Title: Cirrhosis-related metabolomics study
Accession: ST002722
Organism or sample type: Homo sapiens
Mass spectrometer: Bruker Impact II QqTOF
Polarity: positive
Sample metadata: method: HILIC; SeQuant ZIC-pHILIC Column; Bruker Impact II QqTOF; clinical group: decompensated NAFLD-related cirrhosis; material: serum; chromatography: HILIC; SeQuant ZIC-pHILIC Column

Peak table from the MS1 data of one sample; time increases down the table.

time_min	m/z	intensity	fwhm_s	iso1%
2.57	741.7645	1.6e3	62	-
2.57	701.2954	1.6e3	111	-
2.57	806.8127	1.5e3	77	-
2.57	159.1010	1.4e3	15	-
2.57	218.1387	1.3e3	15	-
2.57	707.0988	1.3e3	24	-
2.62	878.5757	2.4e3	80	64
2.62	876.5632	2.1e3	77	-
2.62	489.3110	1.7e3	24	-
2.62	719.7510	1.6e3	60	-
2.62	810.5641	1.4e3	119	-
2.62	814.3184	1.4e3	74	-
2.62	854.0973	1.1e3	74	-
2.67	405.2133	2.2e3	18	-
2.67	213.1121	2.2e3	15	-
2.67	471.1777	2.0e3	89	-
2.67	763.2798	1.9e3	51	-
2.67	436.2561	1.7e3	12	-
2.67	401.2191	1.7e3	36	-
2.67	713.1015	1.6e3	119	-
2.67	704.0955	1.4e3	18	-
2.67	731.0090	1.4e3	125	-
2.72	442.1615	2.0e3	18	-
2.72	707.2989	1.6e3	122	-
2.72	686.8849	1.3e3	93	-
2.77	97.0651	1.9e3	30	-
2.77	199.0964	1.7e3	18	-
2.77	669.4726	1.4e3	24	-
2.77	712.9059	1.2e3	39	-
2.77	789.0482	1.2e3	92	-
2.77	712.7422	1.1e3	18	-
2.77	680.8806	1.1e3	42	-
2.82	882.6058	1.9e3	122	-
2.82	726.7569	1.9e3	45	-
2.82	315.1356	1.3e3	36	-
2.82	818.0698	1.2e3	95	-
2.87	167.1064	1.4e3	39	-
2.87	681.2804	1.3e3	71	-
2.87	663.4672	1.2e3	30	-
2.92	253.1442	2.3e3	21	-
2.92	762.7872	1.3e3	30	-
2.92	839.8345	1.1e3	44	-
2.92	850.3399	1.1e3	30	-
2.92	839.0838	9.3e2	38	-
2.92	675.6797	8.6e2	24	-
2.97	185.1173	2.0e3	21	-
2.97	107.0707	1.7e3	15	-
2.97	81.0703	1.6e3	36	-
2.97	843.0886	1.4e3	96	-
2.97	684.4823	1.2e3	26	-
2.97	854.3461	1.0e3	27	-
2.97	744.9287	8.3e2	21	-
3.02	127.0758	2.4e3	29	-
3.02	109.0658	1.9e3	12	-
3.02	675.4686	1.7e3	62	-
3.02	807.0535	1.3e3	15	-
3.02	756.2735	1.0e3	44	-
3.02	781.7918	9.7e2	47	-
3.02	111.0448	9.4e2	12	-
3.02	735.0092	9.2e2	24	-
3.07	840.0830	1.2e3	18	-
3.07	669.4658	1.2e3	29	-
3.07	257.1385	1.2e3	24	-
3.07	750.9305	1.1e3	15	-
3.07	872.3590	1.1e3	47	-
3.07	666.2689	1.0e3	23	-
3.07	716.2413	9.4e2	24	-
3.07	764.5267	8.6e2	21	-
3.12	132.1025	1.7e3	108	-
3.12	843.3387	1.5e3	86	-
3.12	718.7066	1.4e3	29	-
3.12	839.3386	1.3e3	59	-
3.12	828.8299	1.2e3	74	-
3.12	799.0603	1.2e3	24	-
3.12	657.4565	1.1e3	26	-
3.12	711.4957	1.1e3	26	-
3.12	672.6747	1.1e3	35	-
3.12	752.7695	1.0e3	38	-
3.12	810.3128	1.0e3	35	-
3.12	738.2616	9.1e2	21	-
3.17	649.2545	1.7e3	101	-
3.17	704.6991	1.4e3	27	-
3.17	689.6844	1.3e3	44	-
3.17	125.0967	1.1e3	21	-
3.17	672.2746	1.1e3	53	-
3.17	825.5761	1.0e3	35	-
3.17	209.1175	9.9e2	12	-
3.17	727.2531	9.9e2	29	-
3.17	765.3442	9.0e2	26	-
3.21	906.6109	1.7e3	92	55
3.21	721.7080	1.5e3	114	-
3.21	689.8862	1.3e3	122	-
3.21	128.1078	1.2e3	15	-
3.21	789.2943	1.2e3	18	-
3.21	663.4581	1.1e3	21	-
3.21	130.0868	9.4e2	15	-
3.21	802.5531	9.0e2	12	-
3.26	821.8209	1.2e3	44	-
3.26	261.1333	1.2e3	14	-
3.26	863.5627	1.2e3	44	-
3.26	875.8633	9.7e2	38	-
3.26	767.5308	8.3e2	17	-
3.31	710.2991	1.5e3	113	-
3.31	883.6106	1.5e3	113	-
3.31	749.0173	1.3e3	23	-
3.31	765.9349	1.2e3	26	-
3.31	846.8423	1.2e3	62	-
3.31	686.6864	9.9e2	23	-
3.36	727.7115	1.5e3	107	-
3.36	795.5517	1.5e3	53	-
3.36	733.7093	1.3e3	35	-
3.36	681.0796	1.1e3	74	-
3.36	826.5534	9.6e2	29	-
3.36	763.7771	7.0e2	20	-
3.41	122.0969	1.3e3	154	-
3.41	879.6115	1.3e3	14	-
3.41	684.2769	1.1e3	26	-
3.41	733.1188	9.1e2	17	-
3.41	793.0477	9.0e2	47	-
3.41	709.9017	8.8e2	32	-
3.45	143.1179	2.2e3	12	-
3.45	333.1454	1.5e3	44	-
3.45	725.5120	1.2e3	38	-
3.45	760.2764	1.1e3	38	-
3.45	750.7309	1.1e3	62	-
3.45	361.2227	1.0e3	18	-
3.45	847.0940	1.0e3	44	-
3.45	832.0790	9.9e2	42	-
3.45	687.2812	9.5e2	12	-
3.45	810.8178	9.5e2	36	-
3.45	741.2627	8.9e2	18	-
3.45	696.2858	8.6e2	20	-
3.45	890.3728	8.0e2	20	-
3.45	701.0928	7.9e2	26	-
3.45	774.0371	7.7e2	27	-
3.50	785.0464	1.3e3	38	-
3.50	122.0819	1.2e3	38	-
3.50	733.3169	1.0e3	50	-
3.50	829.3239	9.9e2	24	-
3.50	792.7954	9.7e2	32	-
3.50	857.8481	9.6e2	48	-
3.50	850.3492	9.2e2	27	-
3.50	818.3191	7.2e2	23	-
3.55	178.0894	1.5e3	15	-
3.55	715.9044	1.5e3	83	-
3.55	173.1174	1.3e3	29	-
3.55	798.5519	1.1e3	44	-
3.55	707.0976	1.0e3	53	-
3.55	716.6995	1.0e3	50	-
3.55	654.4582	9.5e2	15	-
3.55	868.8565	9.1e2	17	-
3.60	663.4637	1.5e3	48	-
3.60	666.4685	1.1e3	53	-
3.60	864.6008	1.0e3	36	105
3.60	886.6176	9.5e2	33	-
3.60	665.4666	9.2e2	35	-
3.60	862.5931	9.1e2	24	-
3.60	880.1175	8.6e2	30	-
3.60	719.9968	8.5e2	47	-
3.65	176.0918	2.2e3	27	-
3.65	141.0547	1.9e3	30	-
3.65	710.4942	1.7e3	86	-
3.65	811.0597	1.4e3	66	-
3.65	750.9336	1.3e3	57	-
3.65	113.0600	1.3e3	53	-
3.65	753.0210	1.2e3	44	-
3.65	748.7258	1.0e3	38	-
3.65	822.0673	9.7e2	54	-
3.65	683.8823	9.2e2	21	-
3.70	812.5690	1.1e3	47	-
3.75	759.7335	1.6e3	113	-
3.75	780.1553	1.5e3	27	-
3.75	719.3118	1.4e3	18	-
3.75	747.9248	1.4e3	86	-
3.75	699.2887	1.4e3	30	-
3.75	698.6902	1.3e3	104	-
3.80	710.6980	1.9e3	60	-
3.80	191.1642	1.7e3	163	-
3.80	695.8879	1.5e3	89	-
3.80	774.1440	1.3e3	95	-
3.80	694.4853	1.3e3	39	-
3.80	806.7566	1.2e3	27	-
3.80	883.3650	1.2e3	33	-
3.80	699.0910	1.1e3	39	-
3.80	809.7577	1.1e3	27	-
3.80	749.5131	9.7e2	45	-
3.80	789.7543	9.0e2	12	-
3.80	713.8990	9.0e2	30	-
3.80	443.1447	8.7e2	24	-
3.85	687.4804	1.6e3	89	-
3.85	728.1109	1.6e3	83	-
3.85	727.5037	1.5e3	39	-
3.85	347.2021	1.4e3	21	-
3.85	696.4878	1.3e3	21	-
3.85	894.6248	1.2e3	21	-
3.85	728.3104	1.1e3	62	-
3.85	782.0428	1.0e3	30	-
3.85	806.3674	1.0e3	74	-
3.90	748.7218	1.7e3	74	-
3.90	853.5918	1.7e3	51	-
